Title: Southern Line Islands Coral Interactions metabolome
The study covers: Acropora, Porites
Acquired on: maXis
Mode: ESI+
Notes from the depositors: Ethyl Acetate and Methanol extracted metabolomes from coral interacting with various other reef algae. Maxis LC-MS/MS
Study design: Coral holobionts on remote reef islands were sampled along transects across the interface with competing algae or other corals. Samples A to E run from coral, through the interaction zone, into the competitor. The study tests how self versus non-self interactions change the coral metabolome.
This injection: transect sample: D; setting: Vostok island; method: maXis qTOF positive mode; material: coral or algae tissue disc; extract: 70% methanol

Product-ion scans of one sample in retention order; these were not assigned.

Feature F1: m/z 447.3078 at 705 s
mz,Relative
123.0411,28
191.1145,27
222.1610,32
226.9420,29
244.0589,28
261.1318,55
277.1380,37
280.1461,28
295.1458,29
317.2172,30
331.1879,29
385.2008,27
385.2398,27
385.2984,27
389.1948,27
401.2676,32
427.3256,33
445.1936,43
445.2459,47
445.2776,75
445.3402,100
445.3533,58

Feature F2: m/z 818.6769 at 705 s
mz,Relative
130.1528,14
154.1215,15
158.9623,13
226.9469,15
229.1511,15
235.0853,14
237.1312,14
245.0704,15
285.1217,14
352.8919,19
377.2731,15
389.1916,16
413.1059,13
423.2293,17
454.4839,13
495.3189,21
522.5918,100
523.5967,40
524.5922,20
686.4453,28
706.5442,18
815.6432,14

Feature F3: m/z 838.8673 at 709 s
mz,Relative
122.1002,13
158.9639,18
226.9501,36
226.9870,10
319.2148,10
362.9252,44
375.2424,11
412.0643,12
419.3566,11
424.1102,11
430.9125,100
494.5973,16
498.8944,13
511.1241,11
518.4351,11
522.6011,26
523.5992,10
566.8915,11
595.5518,12
634.8977,11
808.5238,11
835.7138,14

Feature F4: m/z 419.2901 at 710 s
mz,Relative
97.0587,37
127.0387,50
153.0565,39
165.0886,39
176.0622,37
192.0767,46
205.1148,42
213.0093,46
215.0436,39
217.0802,38
239.0947,39
289.2023,56
309.1371,39
329.1603,42
336.1847,39
349.1791,66
353.1513,39
357.2400,39
361.2361,42
401.2985,62
417.2498,100
417.2986,61

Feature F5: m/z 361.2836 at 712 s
mz,Relative
90.9880,33
123.0384,36
134.0354,32
140.0723,36
153.0518,35
158.9655,100
172.0267,35
183.9448,31
197.1135,33
203.1388,32
215.1169,35
219.8632,39
226.9508,34
245.1154,35
276.1709,29
289.1570,36
295.1033,28
295.2127,35
305.1635,42
319.2236,29
359.2078,74
359.2617,62

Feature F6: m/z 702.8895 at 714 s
mz,Relative
158.9653,12
226.9500,100
228.9507,7
243.1086,7
294.9416,11
334.3107,7
362.9257,28
363.1783,7
430.9150,13
431.3116,7
435.3162,7
489.4280,11
519.9368,8
545.4205,8
575.4175,7
607.3977,7
699.4437,9
699.4943,9
699.5612,10
700.4474,8
700.5905,22
700.7490,7

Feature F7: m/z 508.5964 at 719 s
mz,Relative
142.9418,33
158.9682,26
181.0784,26
193.0851,53
234.1171,27
254.2842,80
255.2918,42
282.3133,29
303.2240,27
305.1294,31
321.2109,30
335.2588,36
369.0205,37
374.1886,28
460.7316,27
464.5141,57
465.5225,33
467.3343,27
491.5325,26
505.3356,100
506.3389,91
506.8159,33

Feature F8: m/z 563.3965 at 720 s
mz,Relative
150.1331,12
158.9618,30
182.1997,14
221.1221,18
226.9511,100
226.9827,16
253.1448,15
277.1706,12
279.2022,13
282.3129,39
319.1524,13
338.9131,12
377.2898,13
389.1975,15
446.2155,13
450.4678,13
469.3630,13
510.5635,19
561.3166,25
561.3619,30
561.4044,19
561.4605,25

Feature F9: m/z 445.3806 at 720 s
mz,Relative
109.0972,42
158.9580,42
158.9807,52
229.1191,42
243.0599,45
245.1278,43
247.1669,45
249.1422,43
257.0963,43
265.1107,69
287.1398,57
305.1402,45
329.1860,44
331.2657,45
334.3702,48
357.2668,52
361.2619,42
387.2994,61
405.2482,42
443.2061,47
443.2978,100
443.3448,62

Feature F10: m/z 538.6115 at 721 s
mz,Relative
123.0483,32
181.0837,29
211.0579,32
219.2201,31
235.1230,29
253.1138,29
254.2858,90
256.2636,33
282.3138,57
284.2917,61
286.2971,29
303.1614,29
337.0796,31
349.2017,31
365.2334,30
477.2521,29
492.5473,34
492.5963,31
497.9781,29
535.3251,58
535.5967,48
536.5736,100

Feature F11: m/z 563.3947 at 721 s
mz,Relative
101.1081,10
123.0472,11
123.0797,9
135.1251,9
151.1101,10
158.9625,32
169.0790,9
226.9515,100
282.3116,18
376.3066,9
409.2347,9
411.3391,9
452.1715,9
510.5591,10
520.5721,12
539.6736,9
545.3944,9
560.4206,11
561.3381,22
561.3943,12
561.4434,12
561.5109,9

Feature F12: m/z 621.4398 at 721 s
mz,Relative
215.0350,27
217.0770,25
221.1102,24
223.1332,26
226.9477,43
229.0768,27
284.2948,26
293.0892,26
302.2542,27
315.2423,27
319.1877,24
336.9189,29
353.0880,27
362.2687,24
363.3529,28
406.3087,24
502.3344,25
520.5858,38
545.3526,24
606.4597,24
619.3812,71
619.4134,100

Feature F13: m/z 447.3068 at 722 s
mz,Relative
107.9667,71
142.9442,38
151.1470,35
159.0435,39
161.0908,34
165.0941,55
179.0013,39
191.0661,62
223.0799,35
245.0563,35
247.1780,41
277.2304,38
307.1741,38
320.1952,35
359.2787,35
382.2048,42
401.1263,37
403.1419,36
445.2425,100
445.2795,95
445.3274,79
445.3593,55

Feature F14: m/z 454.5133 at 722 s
mz,Relative
112.9920,24
135.0582,26
139.0471,25
149.1399,24
184.2068,26
215.2250,23
226.2522,40
240.2868,34
249.1234,24
251.0844,24
251.1349,24
254.2821,100
255.2838,48
284.3072,27
289.2078,23
305.1786,26
385.1667,28
387.2839,24
436.4885,26
436.5316,25
452.2694,27
452.4769,26

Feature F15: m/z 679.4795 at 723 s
mz,Relative
158.9657,61
225.0403,44
226.9443,47
270.9749,78
291.2354,46
299.0622,47
325.1003,45
359.0289,49
393.1737,42
429.0870,50
495.2597,51
551.3186,69
553.3349,45
607.3906,80
608.3889,100
609.4720,45
626.4091,45
663.4593,43
665.4355,45
676.7634,45
677.4392,52
677.5040,50

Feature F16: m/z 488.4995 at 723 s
mz,Relative
75.9053,43
98.0947,48
133.0974,84
158.9617,73
232.2262,43
240.2700,44
277.1355,61
280.2986,67
294.3130,51
295.3181,58
296.2958,100
306.3159,58
317.1597,44
334.3404,47
352.3474,50
364.3582,64
371.2124,49
402.2982,57
429.3949,53
470.4785,72
485.3422,46
486.5014,82

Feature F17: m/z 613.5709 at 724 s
mz,Relative
117.9512,48
159.0105,50
165.0885,43
205.1175,45
231.0630,44
254.2761,43
273.0666,42
282.3133,85
316.0446,42
330.2009,42
341.1549,42
343.2241,71
371.2522,42
371.6512,44
479.3191,43
510.8377,46
551.3643,44
583.3812,42
611.3175,46
611.4794,58
611.5330,100
611.8951,66

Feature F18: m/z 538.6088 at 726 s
mz,Relative
123.0767,30
135.0022,34
143.1056,30
189.0048,33
195.0931,30
209.1130,29
243.2516,30
254.2834,100
270.9757,28
283.3130,28
284.2888,44
286.2897,29
291.9617,31
347.1916,32
363.2578,31
382.1567,28
423.3612,29
435.2917,31
469.2926,30
492.5480,50
536.3680,30
536.5809,98

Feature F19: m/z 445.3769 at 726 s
mz,Relative
107.9655,73
116.1069,48
141.0440,49
158.9666,52
175.9483,56
195.0587,60
205.0791,58
237.1011,49
289.2609,46
290.9321,46
309.1681,54
333.2866,57
337.1665,56
355.1958,54
359.1831,46
371.2441,48
379.2054,52
381.1225,47
387.3084,81
418.2169,49
443.3124,100
443.3477,58

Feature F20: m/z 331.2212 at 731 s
mz,Relative
116.0633,83
125.0278,87
131.0861,63
132.0792,65
135.1066,60
147.1243,71
163.0747,83
165.2039,12
175.0339,90
175.1076,69
198.1542,100
231.1451,87
252.7554,69
261.1363,85
262.1504,75
265.0717,81
272.1403,52
314.2361,87
315.1752,65
328.2765,54
329.1895,92
329.2159,85

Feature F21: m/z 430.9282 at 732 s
mz,Relative
90.9786,34
123.0386,13
132.9868,14
146.0810,16
158.9625,100
176.9695,13
191.0579,15
192.1489,13
197.0577,13
199.0857,19
213.1482,13
221.1460,15
226.9506,47
226.9973,15
233.0708,13
233.2228,14
261.1913,13
373.2153,14
416.2914,15
429.2607,25
429.3052,19
429.3260,19

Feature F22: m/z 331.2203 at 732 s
mz,Relative
123.0772,47
150.0943,49
153.0174,42
166.0827,50
172.1156,28
175.0341,53
186.1271,54
196.0225,55
203.1077,46
228.0571,30
243.0849,46
255.1249,38
268.2670,45
272.0848,30
273.1364,36
275.1169,37
277.1344,22
289.0488,33
291.1404,36
292.0479,62
329.1718,100

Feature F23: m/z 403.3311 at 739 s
mz,Relative
67.0029,62
135.0072,92
168.7997,64
191.0660,43
195.1066,50
209.0504,50
221.0807,49
221.1162,49
235.1231,49
273.1494,47
302.1748,49
305.1680,47
318.2144,47
327.1596,54
336.2581,49
341.2070,44
343.2358,46
359.2236,44
359.2484,52
361.2354,46
401.2279,46
401.2999,100

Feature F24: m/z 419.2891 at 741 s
mz,Relative
135.0002,59
147.0060,67
158.9687,59
193.0836,52
220.7818,59
224.9475,67
250.1484,62
279.1925,65
291.1231,51
315.1540,59
319.1843,61
338.3416,52
351.2094,54
361.1989,88
363.2390,52
373.3053,73
401.2997,73
416.9978,60
417.2439,59
417.2787,68
417.2912,100
417.3374,69

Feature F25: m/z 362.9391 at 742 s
mz,Relative
147.0011,20
158.9633,96
163.0732,20
179.1390,19
193.0849,33
226.9488,90
233.1189,19
235.0892,23
251.1242,22
273.1852,20
275.1989,24
295.1531,22
301.1407,24
306.2441,24
307.1526,22
307.2294,25
321.2346,20
360.2263,19
361.0269,19
361.1578,22
361.2303,65
361.2692,100

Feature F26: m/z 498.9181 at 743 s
mz,Relative
153.1294,8
158.9637,51
200.9814,8
201.1592,7
221.1116,7
225.0803,8
226.9025,8
226.9489,100
227.9448,9
239.1272,7
251.1298,10
293.1656,8
294.9585,7
309.1983,7
373.1586,7
488.7748,7
495.5630,10
496.2766,10
496.3262,19
496.5414,54
496.8267,17
497.2886,17

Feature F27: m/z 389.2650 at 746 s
mz,Relative
123.0770,47
123.1161,47
141.0940,39
151.1591,35
178.9820,66
179.1418,36
188.9834,37
191.0670,37
209.0704,36
212.9155,36
249.1070,50
254.9815,36
263.1611,65
264.1327,39
296.3249,40
311.2195,40
330.9069,36
341.1884,70
343.2208,42
345.1977,75
373.1572,37
387.2412,100

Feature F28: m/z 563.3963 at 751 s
mz,Relative
123.0417,19
158.9642,54
221.0126,9
226.9514,100
247.1262,9
282.3100,23
283.3115,9
284.2940,24
285.2979,12
291.0932,11
307.1473,9
378.2808,8
379.2492,8
427.2125,10
473.3211,8
478.5272,12
505.3069,12
560.4874,11
561.3452,16
561.3959,18
561.4631,11
561.5010,17

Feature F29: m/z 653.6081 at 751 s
mz,Relative
73.0406,39
113.0617,40
153.8604,45
163.1484,47
192.0935,42
211.0349,50
215.1285,41
226.9509,100
243.9460,48
248.8814,40
261.1042,70
329.2004,42
335.0984,43
351.7318,48
362.9245,55
384.2775,47
405.1904,41
438.1796,40
540.2197,39
650.4067,86
651.4095,50
651.5581,53

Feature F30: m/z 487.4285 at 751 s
mz,Relative
127.0747,33
158.9631,59
206.2054,32
217.0950,35
226.9448,39
251.1221,51
261.1428,59
263.1956,46
291.1231,34
291.2250,36
301.1929,39
305.2688,39
332.3025,39
347.2964,41
348.3655,35
376.2473,37
401.3041,52
414.8020,38
429.2472,35
453.3322,34
485.2783,44
485.3953,100

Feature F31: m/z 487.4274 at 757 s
mz,Relative
111.9926,53
137.0933,43
137.1329,41
190.0838,36
216.9438,42
257.0914,52
261.1507,36
288.1709,36
302.1658,35
317.1976,34
345.1647,35
349.2368,39
353.1158,37
361.2330,38
387.2145,40
417.2983,41
417.3651,39
423.2327,36
431.2012,35
485.3243,57
485.3590,100
485.4346,40

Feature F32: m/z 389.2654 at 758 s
mz,Relative
102.8847,62
113.0634,67
144.0785,53
155.1091,53
158.9650,59
237.1083,71
241.8410,80
259.1611,100
263.1268,54
273.1614,53
274.1591,58
275.0298,76
275.1189,53
278.7325,59
284.9574,71
301.1262,62
319.2220,57
331.1812,59
341.1825,58
347.2544,59
387.2278,76
387.2921,59

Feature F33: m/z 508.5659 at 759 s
mz,Relative
158.9609,32
207.1012,24
237.1083,27
239.1200,25
240.0905,22
263.1605,23
269.1317,25
270.2856,40
275.1666,26
281.9899,24
284.2959,22
294.0651,23
295.0899,24
295.1538,24
309.1975,23
444.3933,22
446.1993,24
464.5016,33
505.3355,100
506.3296,84
506.5488,25
506.5836,24

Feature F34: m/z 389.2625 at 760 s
mz,Relative
109.1015,66
137.0991,71
191.0745,68
191.9697,65
208.0992,68
218.1609,68
223.0980,69
234.1235,74
238.1024,60
239.8500,62
265.1532,71
276.1150,68
292.1637,63
295.0934,68
295.1891,75
299.1657,65
307.1046,62
329.1720,69
334.2215,75
373.2234,63
387.1786,66
387.2248,100

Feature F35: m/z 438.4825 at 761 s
mz,Relative
97.1050,31
109.1042,40
121.1036,35
122.9521,33
133.1024,35
136.1205,32
147.0868,32
147.1206,39
149.1336,31
181.0878,32
186.1868,100
228.2329,31
235.1126,37
259.1255,31
269.1398,36
294.1350,62
328.1167,40
355.2182,32
371.1554,73
371.2594,33
373.1909,35
377.1617,30

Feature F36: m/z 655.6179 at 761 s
mz,Relative
151.1480,38
229.1087,32
243.9441,34
263.1329,31
265.1288,32
326.1727,36
335.9686,34
369.2334,34
385.2680,42
395.1362,35
403.2045,36
409.2378,33
463.3018,34
483.5902,34
521.2640,33
587.3666,32
607.3960,38
652.5540,45
652.9457,34
653.3960,58
653.4331,66
653.5882,100

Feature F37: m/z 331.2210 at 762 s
mz,Relative
117.0714,71
183.1121,33
211.1107,54
218.8113,51
237.9798,74
240.2666,65
264.0592,36
269.1190,58
274.0982,45
316.2229,51
329.1915,100

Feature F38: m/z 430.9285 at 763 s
mz,Relative
123.0744,18
125.0163,16
157.1011,16
158.9636,100
161.0169,20
168.0372,17
171.1058,20
172.1279,17
194.0953,25
226.9495,41
255.0634,19
261.0358,18
267.0806,16
286.1448,16
334.2599,16
369.2724,19
375.1389,18
385.2249,17
401.3600,16
429.2562,30
429.2685,24
429.3008,20

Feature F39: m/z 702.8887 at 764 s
mz,Relative
134.1040,7
158.9630,20
226.9503,100
233.1762,6
235.1315,10
264.2000,6
294.9378,13
298.0259,6
321.1920,6
351.2270,6
352.0966,6
362.9214,42
363.9302,9
365.1943,7
386.9809,6
410.2690,6
430.9125,15
594.4700,7
699.5544,6
699.6260,18
700.4695,9
700.6278,6

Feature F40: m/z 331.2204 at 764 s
mz,Relative
66.0757,32
95.0920,38
97.0742,78
102.0586,38
123.1650,50
137.0635,78
137.1008,92
167.0299,100
173.0928,76
185.2205,34
187.0344,92
190.9003,92
192.8605,72
203.1494,32
216.0630,62
230.1016,80
250.1539,70
270.1501,90
274.1065,78
289.2744,62
301.1298,76
329.1889,66

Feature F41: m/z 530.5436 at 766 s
mz,Relative
107.9692,46
124.0416,49
158.9595,96
165.0786,47
189.1395,47
217.1299,56
236.8812,45
275.1700,47
277.1861,47
291.2284,45
329.1968,46
332.3098,46
401.2696,47
434.3094,47
443.3963,45
455.3882,46
487.4460,49
504.3008,58
513.3717,51
527.4375,100
528.3280,48
528.8114,49

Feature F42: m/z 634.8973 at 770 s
mz,Relative
63.8843,9
123.1102,6
131.1636,7
158.9657,26
167.8571,6
226.9517,100
227.9557,13
243.1251,7
264.1394,6
335.2136,6
362.9259,13
402.7581,6
425.2402,6
430.9126,9
538.5880,7
559.1836,6
565.3189,7
585.6727,7
631.5294,9
631.5751,7
632.6149,7
633.3593,7

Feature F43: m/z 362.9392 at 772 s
mz,Relative
90.9803,18
150.0695,17
158.9624,60
163.0694,16
193.0857,18
195.0979,16
215.1457,16
226.9505,27
227.9543,16
235.1275,23
265.1102,16
273.1784,15
275.1947,15
277.1734,19
303.1574,19
318.1073,16
360.2568,18
361.1062,15
361.1575,52
361.1973,25
361.2346,61
361.2701,100

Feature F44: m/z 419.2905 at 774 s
mz,Relative
137.1080,42
169.0452,42
179.0990,38
180.1073,40
191.0794,44
191.1069,41
204.9067,41
224.1331,41
235.1350,38
249.1826,51
271.1526,33
275.1552,33
277.1039,52
289.1869,34
293.1317,100
303.1819,39
307.1127,53
333.2279,38
335.2182,35
403.2930,36
417.2737,57
417.3734,56

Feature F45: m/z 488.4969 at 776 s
mz,Relative
107.9655,63
111.0941,91
133.0835,59
152.0689,70
153.0203,79
158.9627,100
162.1059,67
203.1082,61
217.0780,68
226.9560,66
235.1301,59
266.1042,61
275.2332,70
338.2002,61
363.1777,62
402.2445,80
416.3941,71
419.2216,91
432.2768,61
432.3147,61
469.3647,59
473.3099,67

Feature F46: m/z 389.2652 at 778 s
mz,Relative
113.0639,51
135.1021,44
136.1150,42
147.0013,42
149.0257,46
205.1636,58
207.0896,45
245.1591,59
264.7966,48
277.1437,44
289.1706,43
320.2166,42
323.1402,41
328.1758,44
329.1681,50
332.2084,54
333.1668,43
345.2411,47
374.7242,48
387.1962,80
387.2332,100
387.2761,45

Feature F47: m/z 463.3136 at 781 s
mz,Relative
127.0316,38
134.9817,39
153.0492,33
158.9631,58
195.1010,34
210.8094,34
242.2445,38
249.1838,55
329.1065,33
332.2372,46
333.2719,36
343.1878,40
349.2316,33
364.3858,33
375.2925,42
391.2892,43
393.1991,34
401.3453,34
403.2775,39
449.1633,34
461.2728,41
461.3166,100

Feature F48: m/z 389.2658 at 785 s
mz,Relative
123.0785,55
132.9881,51
162.0358,57
190.0894,57
235.1369,51
249.1186,50
272.2931,58
275.1513,61
277.1822,72
287.3000,49
296.7997,51
301.1669,53
303.1597,80
325.1016,51
329.1659,59
329.2851,69
347.2053,61
355.1610,54
373.2282,100
387.1913,62
387.2256,86
387.4655,51

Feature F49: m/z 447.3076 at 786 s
mz,Relative
123.0828,28
129.0898,26
158.9586,44
175.9555,27
177.1774,27
206.1182,26
237.1155,36
242.9248,28
251.0920,34
259.1218,30
261.0155,27
271.1576,35
309.1599,28
319.1909,30
335.2200,27
377.1680,27
389.2176,30
391.2800,29
444.4777,29
445.2735,100
445.3308,30
445.3779,38

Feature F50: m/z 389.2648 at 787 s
mz,Relative
107.0871,43
120.9830,41
137.0582,41
157.1079,40
161.0869,49
165.0518,40
178.9871,40
189.0532,47
193.9586,54
201.0095,43
201.1139,50
215.1240,39
223.0900,42
275.1971,48
277.1089,42
289.0362,39
299.1871,41
314.1455,41
332.1585,47
335.1834,43
341.1810,45
387.2307,100

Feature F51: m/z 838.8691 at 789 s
mz,Relative
145.9910,8
158.9629,11
226.9494,66
294.9354,13
297.1017,5
331.2195,6
331.2493,5
332.2208,7
333.1674,7
333.1999,8
335.1462,7
335.2193,6
362.9242,53
430.9128,100
431.9163,10
432.9213,7
437.1737,7
498.8961,38
557.4874,5
566.8912,13
634.8751,8
702.8613,7

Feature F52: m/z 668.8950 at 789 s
mz,Relative
130.1573,22
158.9620,86
160.1086,23
163.1181,47
164.1401,31
201.0974,20
216.9264,20
226.9492,100
339.1823,22
362.9225,51
365.1592,21
430.9107,96
488.9058,21
498.8943,60
502.8618,20
531.4262,20
566.8845,63
634.8654,25
638.9206,21
665.4263,27
666.7927,24
667.1183,42

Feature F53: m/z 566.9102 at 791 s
mz,Relative
74.9871,3
127.1167,3
149.1245,3
158.9619,42
164.0641,3
165.1596,3
174.9383,5
180.1200,4
226.9496,100
227.9539,21
242.9157,3
279.1144,3
293.1288,3
294.0769,3
294.9365,6
362.9248,3
363.2034,3
387.0899,3
530.5412,3
563.3632,4
564.3180,3
565.3444,5

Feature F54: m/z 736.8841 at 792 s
mz,Relative
156.0399,20
158.9642,27
226.9484,100
228.1128,21
230.2502,28
244.9241,24
279.1244,21
294.9410,18
305.1630,18
326.8880,18
362.9281,33
383.2034,18
403.2836,18
430.9136,46
434.8923,20
462.8550,30
467.3147,18
481.2630,19
498.8928,23
566.8864,27
634.2007,22
702.8591,38

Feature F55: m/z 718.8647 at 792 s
mz,Relative
133.0847,32
139.0698,32
149.9837,37
158.9689,33
174.9383,36
226.9483,95
242.9243,100
244.9303,36
271.1123,31
292.0972,30
294.9410,36
310.8917,33
338.1862,41
365.1519,35
378.9026,67
449.2455,35
466.8587,33
498.9312,32
520.2221,33
522.5961,49
538.7792,32
715.3712,33

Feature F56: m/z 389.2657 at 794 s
mz,Relative
148.1154,75
149.0188,100
170.1050,59
181.0779,54
199.9481,66
214.9178,54
216.9182,79
217.1147,69
227.8970,59
229.9025,54
232.9272,62
236.9204,72
261.1485,66
269.0947,70
275.1258,74
282.9052,57
290.2299,62
293.1397,69
324.3137,57
326.1623,77
345.3288,69
387.2161,69

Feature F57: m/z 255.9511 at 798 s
mz,Relative
109.1074,37
125.9864,33
132.9060,33
140.9153,48
145.0863,39
158.9280,100
171.9428,29
176.9457,33
184.0875,29
186.0125,31
186.9200,57
187.9530,33
188.0255,33
198.9400,31
204.9296,35
213.9416,30
214.9137,58
215.9199,30
221.1009,31
222.9388,37
232.9332,30
249.0976,35

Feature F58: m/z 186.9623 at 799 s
mz,Relative
98.9604,100
100.9534,66
102.9576,46
114.9551,28
115.9612,32
116.9724,31
118.9717,35
119.0650,31
122.9379,38
125.0010,33
126.9664,79
128.9687,28
130.9561,43
137.1081,33
138.9836,40
146.9697,41
148.9623,39
155.8839,37
158.9254,36
166.9325,34
173.1115,50
174.9258,31

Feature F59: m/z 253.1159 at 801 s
mz,Relative
96.9939,33
113.8629,41
129.8831,40
131.8778,33
140.9178,35
149.1079,41
153.0145,36
158.9282,100
160.0034,38
167.9193,50
167.9832,35
177.8810,36
178.9098,38
189.8707,33
196.8588,45
199.9313,34
203.0617,48
212.8977,47
215.0872,42
224.1389,84
224.8874,34
232.8544,33

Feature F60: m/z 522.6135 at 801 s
mz,Relative
97.0979,66
137.0546,59
149.0595,70
150.9487,69
188.0243,64
204.9696,60
206.9753,61
224.9863,73
270.8580,57
277.1473,60
279.1555,63
333.0974,64
376.1391,76
378.8111,57
389.7590,64
404.8417,76
410.4556,66
420.3535,76
432.8669,76
459.9072,83
461.3510,67
475.2548,100

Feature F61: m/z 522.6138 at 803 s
mz,Relative
168.9522,74
201.8443,96
205.0722,65
214.9124,78
224.9773,96
262.0988,82
311.7921,80
315.1080,63
325.1322,74
340.8870,67
356.8153,86
386.4692,100
415.2722,63
416.8271,71
419.7783,98
443.7423,78
475.2628,92
477.2764,92
477.7958,88
494.7942,86
519.3759,80
520.6967,65

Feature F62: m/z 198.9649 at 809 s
mz,Relative
107.0795,35
114.0881,27
114.9571,36
120.9534,40
121.9532,33
122.9454,55
128.9480,33
128.9638,32
134.9468,42
138.9527,69
140.9566,100
143.0842,31
152.9578,30
156.9650,69
158.9758,29
160.8807,28
166.9426,33
166.9719,34
167.9212,31
176.9803,60
177.0246,32
181.9039,39
